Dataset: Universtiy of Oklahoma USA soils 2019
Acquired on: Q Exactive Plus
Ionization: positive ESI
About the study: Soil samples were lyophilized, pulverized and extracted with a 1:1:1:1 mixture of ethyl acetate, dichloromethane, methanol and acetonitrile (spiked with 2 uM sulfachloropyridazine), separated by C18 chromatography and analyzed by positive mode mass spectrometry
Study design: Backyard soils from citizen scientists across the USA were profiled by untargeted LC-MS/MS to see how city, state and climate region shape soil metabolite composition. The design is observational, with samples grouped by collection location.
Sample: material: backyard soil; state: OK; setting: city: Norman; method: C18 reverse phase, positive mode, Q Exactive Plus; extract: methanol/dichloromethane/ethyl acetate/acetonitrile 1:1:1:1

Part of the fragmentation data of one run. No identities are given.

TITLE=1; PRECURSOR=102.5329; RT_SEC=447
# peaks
* 56.9655;999
* 70.0132;109
* 71.0579;34
* 79.0183;372
* 88.0236;148
* 97.9916;17

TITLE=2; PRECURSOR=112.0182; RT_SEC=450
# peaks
* 56.9655;243
* 61.0402;54
* 73.0333;62
* 77.0133;217
* 89.0022;999
* 95.0242;62
* 98.0075;749
* 100.0111;58
* 112.0183;346

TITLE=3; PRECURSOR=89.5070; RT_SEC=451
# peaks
* 61.0291;263
* 65.0434;53
* 72.0451;115
* 72.0813;999

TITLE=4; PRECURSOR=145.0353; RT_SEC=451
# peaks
* 62.9297;476
* 70.0878;145
* 84.9601;34
* 97.0078;71
* 103.9560;102
* 121.9662;999
* 122.0193;471
* 145.0350;128

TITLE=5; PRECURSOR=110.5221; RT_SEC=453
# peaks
* 55.0549;18
* 56.9655;48
* 69.0453;97
* 70.0658;19
* 72.9376;91
* 77.9991;138
* 87.0044;999
* 88.0046;366
* 88.0236;53
* 90.9481;35
* 93.0451;18
* 96.0095;123
* 97.0097;191
* 99.0137;87

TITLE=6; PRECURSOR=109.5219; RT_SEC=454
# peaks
* 67.0548;23
* 69.0453;49
* 72.9376;50
* 77.9992;146
* 86.0066;52
* 87.0044;999
* 90.9480;38
* 93.0449;13
* 96.0096;107
* 98.0138;46
* 99.0140;21

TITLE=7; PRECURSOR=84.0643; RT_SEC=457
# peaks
* 51.9872;84
* 56.0501;999
* 67.0547;78

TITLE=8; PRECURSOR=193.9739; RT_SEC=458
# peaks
* 58.0658;254
* 107.0493;162
* 135.0440;999
* 152.9476;12
* 176.0703;13

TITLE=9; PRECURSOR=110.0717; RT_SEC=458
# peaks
* 69.0453;59
* 72.9376;44
* 77.9992;107
* 87.0044;999
* 90.9482;35
* 96.0096;79
* 98.0141;14
* 99.0141;31
* 110.0715;445

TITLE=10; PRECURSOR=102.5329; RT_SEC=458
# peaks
* 56.0707;18
* 56.9655;999
* 59.0612;19
* 70.0131;89
* 79.0184;388
* 88.0236;163

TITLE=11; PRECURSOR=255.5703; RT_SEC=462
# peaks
* 56.9655;338
* 84.9601;107
* 185.0171;108
* 193.0170;60
* 194.0227;484
* 203.0284;80
* 212.0410;398
* 213.0547;107
* 221.0462;999
* 230.0515;83
* 232.9277;70
* 233.0559;73
* 235.0573;187
* 244.0622;401

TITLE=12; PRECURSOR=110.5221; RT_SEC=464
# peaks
* 56.9655;52
* 69.0454;91
* 70.0405;18
* 70.0657;39
* 72.9376;71
* 77.9993;163
* 83.0609;19
* 87.0044;999
* 88.0046;450
* 90.9480;43
* 93.0450;16
* 96.0096;125
* 97.0099;255
* 99.0139;58
